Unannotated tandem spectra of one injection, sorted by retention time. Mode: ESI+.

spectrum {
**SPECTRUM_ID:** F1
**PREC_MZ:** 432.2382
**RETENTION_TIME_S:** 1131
m/z | I %
:--- | :---
105.0709 | 74
119.0491 | 4
121.0651 | 29
129.0545 | 6
147.0655 | 12
267.1240 | 33
281.1046 | 7
294.2061 | 5
369.1794 | 5
387.1826 | 100
}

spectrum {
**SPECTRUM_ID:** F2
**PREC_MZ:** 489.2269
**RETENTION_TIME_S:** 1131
m/z | I %
:--- | :---
105.0702 | 100
119.0533 | 15
203.1051 | 5
249.1150 | 34
271.1364 | 5
323.0470 | 5
373.2939 | 9
441.0838 | 14
443.1038 | 17
489.2294 | 15
}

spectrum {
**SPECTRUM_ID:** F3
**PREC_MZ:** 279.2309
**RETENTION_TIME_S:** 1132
m/z | I %
:--- | :---
95.0868 | 2
123.1193 | 2
137.1337 | 2
149.0238 | 100
205.0839 | 11
219.1533 | 3
243.2125 | 4
261.2219 | 9
279.2335 | 83
}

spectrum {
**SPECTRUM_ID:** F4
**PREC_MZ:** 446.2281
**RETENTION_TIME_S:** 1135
m/z | I %
:--- | :---
60.0576 | 13
73.0486 | 4
147.0655 | 7
148.0679 | 5
325.9980 | 5
341.0202 | 27
342.0199 | 100
428.2571 | 4
430.0888 | 11
446.2249 | 5
}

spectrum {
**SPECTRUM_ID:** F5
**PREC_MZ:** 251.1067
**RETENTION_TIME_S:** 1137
m/z | I %
:--- | :---
75.0272 | 7
105.0337 | 28
129.0697 | 4
139.0395 | 7
145.0649 | 2
149.0208 | 3
215.1418 | 2
217.1471 | 4
223.1128 | 28
233.1364 | 100
}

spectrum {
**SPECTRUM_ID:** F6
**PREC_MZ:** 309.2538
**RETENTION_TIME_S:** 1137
m/z | I %
:--- | :---
145.1036 | 6
219.1423 | 7
221.1580 | 11
245.1940 | 3
255.1744 | 8
263.2085 | 4
267.2041 | 4
273.1868 | 34
291.1981 | 49
309.2556 | 100
}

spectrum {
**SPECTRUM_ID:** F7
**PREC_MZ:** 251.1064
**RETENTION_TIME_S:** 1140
m/z | I %
:--- | :---
75.0269 | 7
105.0344 | 54
129.0741 | 6
139.0389 | 7
145.0647 | 5
195.0800 | 3
215.1284 | 4
223.1121 | 59
233.1355 | 100
251.1089 | 30
}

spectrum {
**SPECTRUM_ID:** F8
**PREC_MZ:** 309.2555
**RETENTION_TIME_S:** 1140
m/z | I %
:--- | :---
105.0352 | 7
219.1422 | 7
221.1580 | 12
227.1817 | 6
245.1929 | 4
263.2037 | 7
273.1868 | 33
291.0966 | 7
291.1958 | 75
309.2583 | 100
}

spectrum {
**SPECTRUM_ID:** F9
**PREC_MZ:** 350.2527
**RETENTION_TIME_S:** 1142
m/z | I %
:--- | :---
69.0693 | 5
87.0844 | 6
113.0602 | 74
145.1197 | 27
203.1692 | 34
261.2039 | 15
304.1507 | 8
332.1915 | 17
333.2065 | 6
333.2352 | 100
}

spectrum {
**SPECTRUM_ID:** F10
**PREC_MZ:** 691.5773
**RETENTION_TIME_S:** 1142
m/z | I %
:--- | :---
316.2893 | 4
316.3235 | 100
376.2596 | 47
377.2666 | 21
}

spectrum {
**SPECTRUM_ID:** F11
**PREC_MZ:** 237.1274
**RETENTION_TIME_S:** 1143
m/z | I %
:--- | :---
57.0721 | 5
91.0551 | 4
135.0631 | 5
165.9009 | 4
191.1406 | 5
208.1104 | 20
217.1425 | 100
219.0775 | 7
219.1578 | 97
220.1985 | 5
}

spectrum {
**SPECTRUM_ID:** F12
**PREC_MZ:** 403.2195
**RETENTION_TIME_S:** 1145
m/z | I %
:--- | :---
302.1824 | 4
357.1588 | 3
358.2444 | 8
367.2944 | 4
376.2634 | 27
377.2609 | 2
385.2160 | 2
385.2769 | 2
385.3199 | 4
403.2214 | 100
}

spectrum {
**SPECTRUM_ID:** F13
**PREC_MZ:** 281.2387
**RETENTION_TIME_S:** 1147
m/z | I %
:--- | :---
55.0214 | 7
83.0494 | 5
125.0569 | 3
151.1124 | 3
163.1395 | 3
245.2216 | 5
261.2249 | 6
263.2371 | 4
279.2328 | 7
281.2407 | 100
}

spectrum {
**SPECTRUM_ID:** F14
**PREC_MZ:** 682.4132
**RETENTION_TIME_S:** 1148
m/z | I %
:--- | :---
238.0666 | 25
240.0819 | 20
268.0767 | 8
270.0932 | 7
334.1618 | 5
352.1702 | 7
368.1729 | 62
369.1756 | 100
370.1823 | 65
682.4119 | 4
}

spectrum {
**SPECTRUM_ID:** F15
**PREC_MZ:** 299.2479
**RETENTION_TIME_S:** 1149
m/z | I %
:--- | :---
123.1142 | 6
207.1756 | 5
245.2217 | 5
263.2351 | 10
279.2304 | 5
281.0485 | 5
281.2374 | 100
283.0417 | 7
283.0599 | 5
299.2495 | 25
}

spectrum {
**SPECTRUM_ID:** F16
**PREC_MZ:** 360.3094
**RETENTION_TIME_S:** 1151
m/z | I %
:--- | :---
240.0867 | 40
248.1755 | 27
279.2318 | 31
298.3117 | 50
322.1862 | 36
324.1931 | 96
324.2086 | 100
342.2051 | 93
342.2214 | 89
342.2343 | 41
}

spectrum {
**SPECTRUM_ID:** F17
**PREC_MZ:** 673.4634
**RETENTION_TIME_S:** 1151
m/z | I %
:--- | :---
323.1986 | 7
337.2436 | 4
339.2112 | 4
341.2103 | 14
359.2182 | 100
599.4435 | 4
617.4389 | 13
635.4479 | 5
653.4638 | 22
673.4545 | 13
}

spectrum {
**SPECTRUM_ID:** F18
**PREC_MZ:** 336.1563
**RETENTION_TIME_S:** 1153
m/z | I %
:--- | :---
123.1176 | 4
124.1130 | 5
136.0528 | 42
162.0709 | 3
180.0997 | 4
218.1383 | 1
242.1395 | 14
300.2081 | 2
318.2122 | 3
336.1592 | 100
}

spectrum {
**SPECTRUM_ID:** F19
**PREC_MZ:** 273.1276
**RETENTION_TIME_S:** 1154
m/z | I %
:--- | :---
135.1141 | 9
149.1318 | 25
163.1474 | 23
177.1634 | 16
189.1672 | 9
191.1796 | 10
203.1779 | 8
217.1935 | 14
255.2111 | 10
273.1282 | 100
}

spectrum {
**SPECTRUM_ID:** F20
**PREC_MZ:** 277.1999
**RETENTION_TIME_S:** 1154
m/z | I %
:--- | :---
75.0277 | 7
117.0735 | 35
145.1021 | 11
149.0818 | 12
217.1414 | 100
219.1578 | 66
221.1571 | 9
235.1712 | 7
241.1890 | 17
259.2125 | 21
}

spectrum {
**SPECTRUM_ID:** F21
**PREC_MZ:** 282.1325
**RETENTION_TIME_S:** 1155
m/z | I %
:--- | :---
55.0211 | 19
99.0453 | 34
127.0392 | 100
193.0881 | 44
208.1149 | 26
236.1600 | 27
237.0883 | 27
264.2041 | 28
265.1059 | 92
265.1779 | 17
}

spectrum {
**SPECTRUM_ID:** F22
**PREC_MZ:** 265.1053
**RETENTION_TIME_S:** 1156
m/z | I %
:--- | :---
55.0209 | 4
91.0569 | 3
99.0463 | 4
127.0392 | 8
177.1046 | 4
215.1343 | 4
217.1411 | 100
219.1582 | 92
245.1745 | 30
247.1912 | 18
}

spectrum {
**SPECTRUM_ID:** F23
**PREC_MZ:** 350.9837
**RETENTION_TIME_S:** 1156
m/z | I %
:--- | :---
195.1400 | 46
259.2005 | 32
272.9893 | 87
274.9751 | 100
274.9908 | 35
305.0635 | 48
315.1800 | 50
333.1724 | 37
333.1971 | 44
333.2179 | 43
}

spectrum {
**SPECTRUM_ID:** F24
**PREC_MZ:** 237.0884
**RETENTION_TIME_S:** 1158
m/z | I %
:--- | :---
91.0561 | 6
131.0482 | 6
159.0460 | 10
163.1112 | 6
191.0856 | 52
209.0972 | 35
217.1408 | 83
219.0833 | 22
219.1571 | 100
237.0917 | 61
}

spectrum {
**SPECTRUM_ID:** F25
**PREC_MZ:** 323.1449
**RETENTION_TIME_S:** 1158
m/z | I %
:--- | :---
135.1211 | 2
259.2018 | 1
265.2185 | 2
269.2258 | 2
277.2097 | 3
287.2018 | 3
305.1715 | 7
305.2069 | 4
305.2462 | 11
323.1473 | 100
}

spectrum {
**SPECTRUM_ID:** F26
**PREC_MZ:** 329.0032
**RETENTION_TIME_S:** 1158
m/z | I %
:--- | :---
98.9844 | 95
174.9925 | 100
176.9912 | 59
250.9964 | 32
252.9955 | 58
276.2115 | 36
311.2108 | 39
311.2268 | 33
311.2613 | 20
328.9997 | 22
}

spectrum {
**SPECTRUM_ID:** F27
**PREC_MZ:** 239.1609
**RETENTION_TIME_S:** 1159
m/z | I %
:--- | :---
105.0361 | 3
151.0452 | 3
183.1031 | 2
193.0457 | 6
219.1438 | 8
221.0779 | 4
221.1152 | 4
221.1574 | 11
221.1918 | 3
239.1618 | 100
}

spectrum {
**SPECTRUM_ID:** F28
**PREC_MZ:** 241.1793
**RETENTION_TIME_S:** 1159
m/z | I %
:--- | :---
99.0815 | 9
135.0818 | 8
187.1473 | 10
199.0723 | 10
205.1606 | 46
209.0609 | 8
214.1796 | 8
223.1138 | 14
223.1703 | 100
223.2073 | 8
}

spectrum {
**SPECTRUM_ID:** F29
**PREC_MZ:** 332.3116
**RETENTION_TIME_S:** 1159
m/z | I %
:--- | :---
135.1166 | 2
155.1057 | 3
171.1023 | 4
185.1197 | 4
209.1532 | 2
223.1712 | 2
261.2225 | 10
279.2341 | 100
297.2416 | 25
315.2525 | 3
}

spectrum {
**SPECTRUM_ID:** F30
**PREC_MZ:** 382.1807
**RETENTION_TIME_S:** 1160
m/z | I %
:--- | :---
124.1153 | 10
138.0479 | 52
163.1571 | 3
286.1544 | 8
286.1758 | 6
347.2191 | 3
347.2611 | 3
364.1634 | 4
364.2940 | 3
382.1837 | 100
}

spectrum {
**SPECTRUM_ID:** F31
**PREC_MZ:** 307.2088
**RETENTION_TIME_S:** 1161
m/z | I %
:--- | :---
215.1340 | 6
217.1413 | 95
219.1575 | 93
245.1684 | 21
247.1800 | 9
247.1980 | 8
265.1989 | 48
289.1782 | 6
289.2108 | 14
307.2084 | 100
}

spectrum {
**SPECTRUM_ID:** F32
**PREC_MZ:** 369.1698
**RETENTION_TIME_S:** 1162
m/z | I %
:--- | :---
257.0481 | 13
277.2224 | 4
279.2379 | 9
295.2277 | 3
333.2032 | 7
351.1559 | 6
351.1753 | 14
351.2563 | 4
351.3248 | 3
369.1752 | 100
}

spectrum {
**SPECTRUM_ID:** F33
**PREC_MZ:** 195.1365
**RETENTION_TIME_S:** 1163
m/z | I %
:--- | :---
133.1027 | 8
135.0644 | 6
135.1249 | 6
149.0583 | 7
149.1305 | 11
153.0512 | 7
159.1192 | 7
177.1276 | 25
177.1635 | 13
195.1330 | 100
}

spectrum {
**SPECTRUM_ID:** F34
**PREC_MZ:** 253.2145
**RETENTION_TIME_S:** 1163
m/z | I %
:--- | :---
161.1347 | 14
189.1670 | 11
197.1120 | 11
197.1227 | 14
207.1099 | 12
211.1526 | 14
217.1959 | 31
235.1409 | 57
235.1670 | 100
235.2043 | 24
}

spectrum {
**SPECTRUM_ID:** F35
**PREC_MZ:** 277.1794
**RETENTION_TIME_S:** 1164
m/z | I %
:--- | :---
91.0553 | 7
117.0741 | 35
149.0233 | 14
217.1426 | 100
219.1568 | 58
231.1763 | 8
259.1052 | 11
259.2041 | 10
259.2171 | 9
277.1759 | 74
}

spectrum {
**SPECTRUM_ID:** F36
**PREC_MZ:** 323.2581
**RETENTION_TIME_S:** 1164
m/z | I %
:--- | :---
193.0672 | 37
265.2135 | 39
277.1456 | 50
287.1501 | 45
287.2020 | 42
305.1495 | 67
305.1696 | 65
305.2162 | 100
305.2453 | 77
305.2634 | 41
}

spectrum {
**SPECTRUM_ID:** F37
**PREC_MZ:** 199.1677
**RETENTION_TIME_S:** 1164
m/z | I %
:--- | :---
55.0577 | 4
69.0719 | 24
71.0525 | 16
111.0432 | 26
111.1207 | 100
123.0735 | 8
129.0327 | 11
157.0659 | 26
157.9772 | 11
}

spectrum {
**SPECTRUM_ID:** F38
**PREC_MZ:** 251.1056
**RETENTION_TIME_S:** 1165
m/z | I %
:--- | :---
75.0272 | 6
129.0734 | 5
139.0397 | 4
205.1014 | 39
233.1001 | 5
233.1367 | 100
251.1095 | 17
}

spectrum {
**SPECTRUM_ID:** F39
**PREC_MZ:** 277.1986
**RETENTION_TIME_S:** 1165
m/z | I %
:--- | :---
117.0740 | 37
149.0250 | 12
149.0991 | 12
157.1042 | 15
171.1210 | 12
173.0133 | 9
185.1334 | 11
217.1410 | 100
219.1570 | 64
259.1828 | 19
}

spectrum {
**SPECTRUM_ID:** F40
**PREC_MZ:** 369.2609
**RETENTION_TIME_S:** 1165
m/z | I %
:--- | :---
133.1056 | 8
279.2318 | 13
295.2336 | 7
298.2631 | 6
302.1970 | 14
334.2651 | 5
351.1523 | 5
351.1802 | 8
351.2267 | 7
369.2628 | 100
}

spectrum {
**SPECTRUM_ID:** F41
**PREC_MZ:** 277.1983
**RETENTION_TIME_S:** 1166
m/z | I %
:--- | :---
91.0535 | 7
117.0716 | 22
149.0832 | 13
177.1232 | 11
217.1411 | 100
219.1610 | 66
231.2151 | 12
241.1660 | 7
241.1996 | 6
259.2015 | 13
}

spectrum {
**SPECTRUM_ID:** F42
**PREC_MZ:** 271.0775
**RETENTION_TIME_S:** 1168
m/z | I %
:--- | :---
155.0816 | 4
197.1320 | 3
211.1548 | 4
225.1906 | 4
229.2172 | 5
239.0567 | 7
253.1714 | 5
253.1913 | 5
254.0786 | 22
271.0810 | 100
}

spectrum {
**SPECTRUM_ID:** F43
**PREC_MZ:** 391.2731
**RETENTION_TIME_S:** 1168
m/z | I %
:--- | :---
141.0910 | 100
149.0230 | 67
167.0387 | 13
303.1985 | 10
309.2610 | 25
337.2475 | 13
349.1726 | 10
355.2642 | 61
357.2831 | 17
373.2573 | 26
}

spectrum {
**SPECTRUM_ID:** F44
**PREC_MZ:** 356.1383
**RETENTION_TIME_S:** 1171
m/z | I %
:--- | :---
133.1104 | 35
194.1230 | 42
255.2150 | 45
268.0064 | 89
298.2735 | 62
320.2101 | 32
321.2469 | 50
338.2172 | 33
339.2442 | 100
356.1385 | 53
}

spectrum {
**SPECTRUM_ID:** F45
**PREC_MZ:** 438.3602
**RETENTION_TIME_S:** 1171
m/z | I %
:--- | :---
350.1787 | 15
357.2660 | 15
357.2860 | 26
367.2995 | 42
367.3281 | 16
385.2968 | 82
385.3168 | 37
420.2314 | 100
420.2651 | 11
420.3201 | 11
}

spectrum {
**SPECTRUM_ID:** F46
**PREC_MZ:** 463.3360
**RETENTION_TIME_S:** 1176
m/z | I %
:--- | :---
341.0205 | 18
342.0112 | 15
342.0280 | 29
350.1859 | 17
357.2824 | 100
417.2881 | 42
419.2088 | 18
427.3181 | 19
430.0902 | 18
445.2596 | 19
}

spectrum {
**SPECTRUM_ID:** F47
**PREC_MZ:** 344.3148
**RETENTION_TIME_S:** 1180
m/z | I %
:--- | :---
131.0881 | 11
132.0449 | 11
259.1777 | 13
271.1526 | 14
281.2222 | 12
291.1961 | 28
298.1310 | 21
309.2109 | 26
326.1885 | 11
344.3189 | 100
}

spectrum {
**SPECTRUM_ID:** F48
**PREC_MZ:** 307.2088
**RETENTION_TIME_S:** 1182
m/z | I %
:--- | :---
91.0566 | 3
217.1428 | 95
219.0615 | 4
219.1576 | 81
245.1761 | 19
247.1832 | 16
249.1398 | 4
265.2011 | 38
271.2114 | 4
307.2129 | 100
}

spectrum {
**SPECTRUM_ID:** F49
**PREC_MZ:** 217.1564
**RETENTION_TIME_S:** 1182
m/z | I %
:--- | :---
69.0713 | 22
89.0614 | 17
111.1175 | 100
129.0691 | 22
129.1273 | 39
143.0862 | 18
155.0696 | 25
161.0977 | 21
173.0830 | 40
199.1668 | 26
}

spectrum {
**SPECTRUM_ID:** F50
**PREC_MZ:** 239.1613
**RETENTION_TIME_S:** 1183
m/z | I %
:--- | :---
165.0077 | 5
193.0509 | 8
193.1004 | 2
193.1541 | 2
219.1440 | 14
219.1548 | 3
221.0874 | 3
221.1584 | 16
221.1810 | 3
239.1616 | 100
}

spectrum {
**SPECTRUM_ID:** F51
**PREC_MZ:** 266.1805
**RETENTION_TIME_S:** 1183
m/z | I %
:--- | :---
119.0829 | 3
135.0696 | 3
150.0790 | 2
210.1336 | 3
217.1403 | 11
218.1441 | 100
219.1587 | 10
220.1597 | 100
246.1767 | 35
248.1886 | 22
}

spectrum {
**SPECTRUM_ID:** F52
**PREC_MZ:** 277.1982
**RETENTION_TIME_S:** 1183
m/z | I %
:--- | :---
117.0754 | 26
159.1240 | 6
213.1673 | 10
217.1410 | 100
219.1546 | 59
219.1741 | 12
231.1772 | 11
241.2038 | 9
259.1665 | 16
259.2226 | 11
}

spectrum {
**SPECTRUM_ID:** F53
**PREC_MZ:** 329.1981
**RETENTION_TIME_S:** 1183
m/z | I %
:--- | :---
185.0842 | 13
213.1144 | 63
269.1443 | 12
271.1547 | 21
276.2028 | 21
293.2029 | 24
294.2057 | 12
311.2096 | 35
311.2620 | 13
329.2025 | 100
}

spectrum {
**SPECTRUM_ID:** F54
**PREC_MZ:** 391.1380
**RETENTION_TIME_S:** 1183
m/z | I %
:--- | :---
149.0268 | 5
225.1091 | 5
225.1343 | 2
319.1243 | 2
333.2115 | 2
345.1243 | 2
350.1552 | 2
355.1906 | 3
373.2376 | 2
391.1370 | 100
}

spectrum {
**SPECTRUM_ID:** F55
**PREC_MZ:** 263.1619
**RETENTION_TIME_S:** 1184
m/z | I %
:--- | :---
105.0348 | 5
109.1047 | 2
139.0370 | 6
175.0803 | 3
205.1638 | 2
217.1547 | 13
220.1423 | 5
245.1536 | 20
245.2239 | 5
263.1634 | 100
}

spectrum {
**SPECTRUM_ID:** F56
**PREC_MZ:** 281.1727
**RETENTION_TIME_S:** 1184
m/z | I %
:--- | :---
163.0787 | 11
165.1290 | 12
217.1602 | 24
245.2273 | 31
263.1317 | 11
263.1688 | 64
263.1957 | 16
263.2113 | 14
263.2445 | 11
281.1768 | 100
}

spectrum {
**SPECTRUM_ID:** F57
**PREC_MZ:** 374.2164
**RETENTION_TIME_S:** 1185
m/z | I %
:--- | :---
124.1110 | 6
268.0004 | 6
268.9898 | 8
269.9896 | 7
270.0060 | 9
320.2457 | 10
338.2583 | 33
356.2669 | 100
357.0611 | 6
358.0721 | 47
}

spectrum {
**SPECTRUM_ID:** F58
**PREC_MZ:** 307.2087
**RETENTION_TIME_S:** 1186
m/z | I %
:--- | :---
91.0564 | 6
217.1413 | 100
219.1572 | 84
245.1758 | 23
247.1888 | 18
261.1205 | 7
265.2025 | 41
265.2183 | 9
289.2183 | 7
307.2108 | 98
}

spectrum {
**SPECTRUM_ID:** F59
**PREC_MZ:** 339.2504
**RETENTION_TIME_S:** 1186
m/z | I %
:--- | :---
177.0883 | 1
251.1644 | 10
283.1476 | 6
293.2105 | 2
295.1864 | 1
303.2033 | 3
321.2061 | 3
321.2387 | 6
321.2800 | 2
339.2530 | 100
}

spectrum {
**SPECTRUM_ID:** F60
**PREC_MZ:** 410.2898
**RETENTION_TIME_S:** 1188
m/z | I %
:--- | :---
100.0753 | 4
138.1270 | 3
156.1385 | 19
270.1644 | 7
310.2063 | 10
357.2726 | 5
357.2913 | 3
369.1442 | 2
392.2764 | 2
410.2940 | 100
}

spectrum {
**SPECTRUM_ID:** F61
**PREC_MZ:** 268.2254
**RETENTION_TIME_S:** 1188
m/z | I %
:--- | :---
136.0574 | 82
136.1185 | 19
154.9711 | 41
170.0478 | 39
194.1627 | 7
220.1490 | 100
222.1591 | 93
226.9551 | 24
248.1775 | 67
250.1579 | 25
}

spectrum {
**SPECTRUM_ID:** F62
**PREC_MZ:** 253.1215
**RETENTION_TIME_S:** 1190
m/z | I %
:--- | :---
105.0328 | 19
147.0415 | 8
197.1179 | 30
207.1187 | 11
211.1100 | 5
211.1180 | 12
217.1912 | 15
235.1097 | 43
235.2063 | 21
253.1233 | 100
}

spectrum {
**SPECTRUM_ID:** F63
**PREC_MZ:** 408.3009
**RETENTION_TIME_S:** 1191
m/z | I %
:--- | :---
113.0588 | 47
145.1216 | 30
334.1793 | 16
337.2517 | 32
355.2665 | 100
362.1718 | 14
373.2724 | 39
390.1771 | 15
391.2611 | 34
391.2840 | 13
}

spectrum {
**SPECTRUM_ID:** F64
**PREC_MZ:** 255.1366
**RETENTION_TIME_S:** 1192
m/z | I %
:--- | :---
121.0651 | 21
135.0823 | 48
195.1420 | 35
202.1634 | 35
237.1193 | 22
237.1374 | 24
237.1848 | 100
237.2253 | 24
238.1845 | 22
255.1383 | 83
}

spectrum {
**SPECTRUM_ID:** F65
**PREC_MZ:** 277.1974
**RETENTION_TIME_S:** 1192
m/z | I %
:--- | :---
75.0292 | 10
117.0743 | 41
149.1344 | 13
157.1071 | 9
188.9848 | 7
215.1302 | 15
217.1401 | 100
219.1568 | 67
259.1761 | 11
259.2035 | 7
}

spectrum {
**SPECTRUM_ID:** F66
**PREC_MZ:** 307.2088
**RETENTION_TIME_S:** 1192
m/z | I %
:--- | :---
127.0967 | 3
217.1411 | 100
219.1577 | 79
245.1742 | 15
247.1903 | 15
261.1276 | 6
265.1989 | 52
289.1707 | 3
289.2253 | 5
307.2088 | 97
}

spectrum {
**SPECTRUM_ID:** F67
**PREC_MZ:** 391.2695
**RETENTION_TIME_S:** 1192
m/z | I %
:--- | :---
55.0206 | 25
87.0843 | 18
113.0614 | 100
141.0994 | 25
145.1244 | 53
149.0250 | 25
189.1209 | 10
203.1591 | 15
261.2161 | 9
349.1728 | 13
}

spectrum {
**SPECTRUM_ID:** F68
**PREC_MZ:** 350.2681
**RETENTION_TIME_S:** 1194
m/z | I %
:--- | :---
107.0865 | 7
113.0638 | 15
159.1154 | 27
177.1692 | 9
219.1727 | 21
257.1968 | 46
258.1933 | 46
309.1241 | 100
332.2275 | 39
333.2273 | 52
}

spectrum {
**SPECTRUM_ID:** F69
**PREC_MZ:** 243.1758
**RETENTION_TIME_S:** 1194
m/z | I %
:--- | :---
111.1175 | 4
123.1173 | 6
155.1256 | 28
189.1651 | 8
197.1912 | 5
201.1646 | 29
207.1768 | 9
220.1062 | 8
225.1817 | 21
243.1767 | 100
}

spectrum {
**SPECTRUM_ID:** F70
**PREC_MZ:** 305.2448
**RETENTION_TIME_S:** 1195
m/z | I %
:--- | :---
93.0713 | 28
133.1019 | 60
151.1121 | 56
211.1478 | 75
213.2378 | 26
229.1588 | 37
251.1805 | 29
269.1917 | 80
287.2040 | 100
305.2465 | 64
}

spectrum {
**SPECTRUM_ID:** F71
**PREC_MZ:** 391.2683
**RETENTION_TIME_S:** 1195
m/z | I %
:--- | :---
59.0505 | 3
87.0806 | 4
113.0598 | 100
119.0887 | 3
129.1270 | 6
145.1254 | 12
149.0260 | 16
189.1114 | 12
203.1534 | 7
367.2194 | 3
}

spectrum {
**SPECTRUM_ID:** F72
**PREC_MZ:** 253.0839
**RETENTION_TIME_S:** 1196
m/z | I %
:--- | :---
105.0353 | 18
141.0513 | 12
147.0436 | 22
169.1274 | 9
197.1189 | 100
211.0827 | 10
217.1954 | 30
225.0945 | 26
235.1122 | 16
235.2068 | 33
}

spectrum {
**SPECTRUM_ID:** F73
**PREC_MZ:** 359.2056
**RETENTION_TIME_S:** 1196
m/z | I %
:--- | :---
113.0598 | 100
163.0781 | 4
179.0723 | 14
202.1151 | 5
203.0991 | 5
215.0785 | 6
215.0948 | 4
271.2689 | 26
323.0245 | 12
341.1261 | 13
}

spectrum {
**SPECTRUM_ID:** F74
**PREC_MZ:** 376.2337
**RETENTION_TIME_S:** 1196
m/z | I %
:--- | :---
55.0237 | 3
113.0613 | 100
171.1007 | 16
171.1231 | 2
323.0153 | 3
330.1516 | 6
335.0571 | 5
359.2147 | 8
359.2240 | 5
}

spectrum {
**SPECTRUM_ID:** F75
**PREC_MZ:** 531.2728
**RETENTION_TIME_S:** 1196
m/z | I %
:--- | :---
119.0859 | 100
133.0639 | 25
235.1464 | 5
243.1049 | 10
263.1187 | 4
263.1328 | 15
277.1227 | 4
307.1040 | 4
397.2064 | 5
531.2797 | 33
}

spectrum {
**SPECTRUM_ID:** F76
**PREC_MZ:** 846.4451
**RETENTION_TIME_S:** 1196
m/z | I %
:--- | :---
119.0869 | 64
133.0717 | 4
135.0820 | 20
147.0686 | 4
281.1442 | 25
295.1183 | 4
397.2054 | 4
415.2137 | 100
}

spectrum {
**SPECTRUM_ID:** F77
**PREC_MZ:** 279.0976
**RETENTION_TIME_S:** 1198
m/z | I %
:--- | :---
135.0814 | 3
149.0232 | 75
160.0451 | 2
201.0454 | 2
205.0845 | 10
219.1375 | 2
219.1574 | 2
221.1500 | 2
227.0874 | 3
279.0981 | 100
}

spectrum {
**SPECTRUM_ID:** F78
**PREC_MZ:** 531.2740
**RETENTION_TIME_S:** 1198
m/z | I %
:--- | :---
111.0421 | 3
119.0861 | 100
133.0653 | 17
199.1102 | 3
235.1566 | 3
243.1069 | 4
263.1276 | 15
307.1248 | 3
397.2019 | 4
411.1798 | 4
}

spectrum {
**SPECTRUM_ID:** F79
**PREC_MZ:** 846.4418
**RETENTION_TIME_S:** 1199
m/z | I %
:--- | :---
119.0857 | 64
129.0531 | 3
135.0817 | 21
147.0652 | 5
281.1397 | 24
295.1200 | 2
397.2098 | 2
415.2136 | 100
}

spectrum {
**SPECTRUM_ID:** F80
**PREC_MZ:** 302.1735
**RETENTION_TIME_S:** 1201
m/z | I %
:--- | :---
83.0514 | 10
84.0436 | 9
122.1066 | 9
123.1180 | 34
170.1189 | 9
197.0934 | 19
225.0921 | 100
227.0846 | 16
258.0791 | 14
261.0903 | 55
}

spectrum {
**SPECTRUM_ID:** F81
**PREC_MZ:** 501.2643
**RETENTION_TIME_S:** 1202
m/z | I %
:--- | :---
166.0857 | 10
245.1530 | 100
261.0894 | 70
262.0939 | 57
263.0949 | 38
263.1621 | 9
279.1035 | 18
308.1348 | 12
349.1772 | 6
483.2816 | 5
}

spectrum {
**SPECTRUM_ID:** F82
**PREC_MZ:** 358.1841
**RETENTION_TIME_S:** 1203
m/z | I %
:--- | :---
115.0397 | 43
123.1150 | 36
166.0867 | 100
204.1693 | 59
224.0895 | 27
301.1156 | 27
305.2417 | 30
312.1737 | 31
312.2134 | 29
340.2746 | 33
}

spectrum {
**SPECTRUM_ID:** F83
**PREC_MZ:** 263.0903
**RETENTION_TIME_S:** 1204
m/z | I %
:--- | :---
105.0347 | 25
123.1144 | 2
139.0412 | 2
167.0616 | 5
195.0567 | 12
217.1588 | 26
245.1546 | 41
245.1860 | 2
245.2417 | 2
263.0929 | 100
}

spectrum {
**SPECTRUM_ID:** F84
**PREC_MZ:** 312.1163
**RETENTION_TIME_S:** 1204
m/z | I %
:--- | :---
137.0943 | 12
138.0999 | 8
156.1078 | 6
195.0524 | 8
258.1994 | 8
276.2060 | 38
277.2129 | 10
294.2148 | 100
295.1939 | 12
312.1145 | 59
}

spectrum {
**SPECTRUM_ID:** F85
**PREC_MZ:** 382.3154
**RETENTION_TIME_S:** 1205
m/z | I %
:--- | :---
89.0616 | 16
133.0860 | 25
225.0852 | 11
239.1520 | 34
295.0161 | 16
323.0623 | 10
341.0243 | 18
349.1629 | 24
365.2688 | 12
365.2910 | 100
}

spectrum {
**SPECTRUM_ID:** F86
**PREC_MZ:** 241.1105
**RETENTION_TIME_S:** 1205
m/z | I %
:--- | :---
105.0350 | 34
161.0584 | 17
162.0626 | 100
163.0659 | 100
180.0826 | 18
195.1070 | 39
205.0959 | 18
221.0969 | 26
223.1040 | 80
239.1073 | 27
}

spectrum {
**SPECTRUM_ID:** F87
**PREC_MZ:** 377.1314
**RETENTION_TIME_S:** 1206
m/z | I %
:--- | :---
171.0096 | 3
221.0989 | 14
249.0707 | 4
258.0810 | 100
267.0996 | 5
277.0558 | 12
277.2258 | 4
377.1310 | 10
}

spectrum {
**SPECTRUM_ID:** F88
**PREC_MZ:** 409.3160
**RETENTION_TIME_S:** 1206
m/z | I %
:--- | :---
71.0877 | 38
89.0611 | 100
133.0850 | 77
171.1786 | 41
177.1105 | 79
215.2042 | 45
283.1704 | 45
283.1869 | 29
341.2185 | 46
365.3082 | 38
}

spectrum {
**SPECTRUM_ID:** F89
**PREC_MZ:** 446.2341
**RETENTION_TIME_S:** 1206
m/z | I %
:--- | :---
100.0768 | 6
115.0411 | 5
124.1130 | 26
147.0699 | 4
159.0648 | 23
232.1194 | 100
256.1555 | 32
288.1814 | 32
341.0244 | 8
342.0112 | 13
}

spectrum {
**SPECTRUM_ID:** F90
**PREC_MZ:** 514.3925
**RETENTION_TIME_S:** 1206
m/z | I %
:--- | :---
89.0621 | 28
133.0845 | 58
177.1142 | 40
215.2014 | 32
259.2297 | 27
371.2302 | 26
453.3509 | 42
497.3614 | 55
497.3816 | 100
514.3906 | 43
}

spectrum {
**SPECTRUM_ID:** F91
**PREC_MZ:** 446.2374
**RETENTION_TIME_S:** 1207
m/z | I %
:--- | :---
100.0765 | 5
123.1174 | 3
124.1117 | 12
159.0655 | 18
232.1179 | 51
256.1555 | 20
288.1824 | 16
341.0220 | 6
342.0181 | 16
446.2422 | 100
}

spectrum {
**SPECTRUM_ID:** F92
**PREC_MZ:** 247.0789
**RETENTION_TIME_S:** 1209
m/z | I %
:--- | :---
91.0543 | 3
105.0311 | 1
155.0172 | 22
173.1269 | 2
201.1255 | 2
201.1745 | 1
229.1093 | 1
229.1893 | 2
245.1757 | 12
247.0797 | 100
}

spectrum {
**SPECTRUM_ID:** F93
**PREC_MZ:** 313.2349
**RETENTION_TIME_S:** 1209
m/z | I %
:--- | :---
135.1164 | 5
139.1132 | 8
171.0996 | 9
231.2141 | 5
241.1949 | 6
249.2205 | 12
259.2060 | 7
277.2170 | 90
295.2271 | 100
313.2357 | 9
}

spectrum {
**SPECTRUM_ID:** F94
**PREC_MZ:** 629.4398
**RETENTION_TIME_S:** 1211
m/z | I %
:--- | :---
71.0880 | 15
85.1039 | 13
89.0607 | 74
117.0903 | 14
133.0850 | 100
171.1759 | 23
177.1112 | 35
215.1996 | 29
221.1356 | 18
335.2189 | 45
}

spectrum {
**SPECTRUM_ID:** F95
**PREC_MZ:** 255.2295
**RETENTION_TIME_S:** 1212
m/z | I %
:--- | :---
93.0739 | 25
97.1029 | 23
133.0669 | 25
135.1166 | 49
195.1397 | 77
219.2076 | 100
228.1950 | 53
237.1891 | 39
237.2118 | 32
255.2268 | 92
}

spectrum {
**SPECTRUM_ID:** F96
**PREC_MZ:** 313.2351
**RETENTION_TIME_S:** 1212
m/z | I %
:--- | :---
125.0974 | 5
135.1186 | 5
139.1113 | 7
171.1015 | 8
231.2141 | 5
241.1955 | 6
249.2213 | 18
259.2097 | 9
277.2177 | 82
295.2288 | 100
}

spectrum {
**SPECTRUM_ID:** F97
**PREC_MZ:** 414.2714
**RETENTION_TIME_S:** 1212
m/z | I %
:--- | :---
89.0602 | 10
133.0878 | 12
177.1077 | 13
295.1448 | 17
351.2032 | 29
356.1962 | 13
369.2119 | 15
373.1400 | 25
396.2823 | 27
414.2662 | 100
}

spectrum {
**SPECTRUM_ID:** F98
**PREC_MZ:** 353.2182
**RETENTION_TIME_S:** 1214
m/z | I %
:--- | :---
239.1162 | 15
253.1389 | 31
261.2236 | 37
295.1802 | 100
297.1581 | 54
307.0801 | 25
307.1574 | 17
317.2308 | 18
335.2169 | 26
335.2498 | 27
}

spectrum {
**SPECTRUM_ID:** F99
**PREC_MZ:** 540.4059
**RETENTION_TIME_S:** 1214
m/z | I %
:--- | :---
57.0362 | 26
99.0838 | 26
115.0772 | 14
157.1204 | 100
215.1667 | 36
262.0914 | 15
331.2599 | 17
438.1468 | 16
523.3810 | 17
540.4031 | 95
}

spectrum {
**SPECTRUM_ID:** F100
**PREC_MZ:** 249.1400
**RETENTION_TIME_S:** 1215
m/z | I %
:--- | :---
157.0379 | 27
176.0950 | 41
179.0527 | 100
181.0679 | 42
185.1319 | 48
203.0790 | 33
207.0840 | 44
207.1153 | 30
220.1224 | 32
231.1209 | 64
}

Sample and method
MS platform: TripleTOF 5600
Preparation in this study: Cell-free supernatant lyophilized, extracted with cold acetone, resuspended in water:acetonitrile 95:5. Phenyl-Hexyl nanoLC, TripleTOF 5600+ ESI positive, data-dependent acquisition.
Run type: medium control
Treatment: 1 M NaCl (optimal)
Method: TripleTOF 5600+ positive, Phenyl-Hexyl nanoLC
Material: culture medium
Study: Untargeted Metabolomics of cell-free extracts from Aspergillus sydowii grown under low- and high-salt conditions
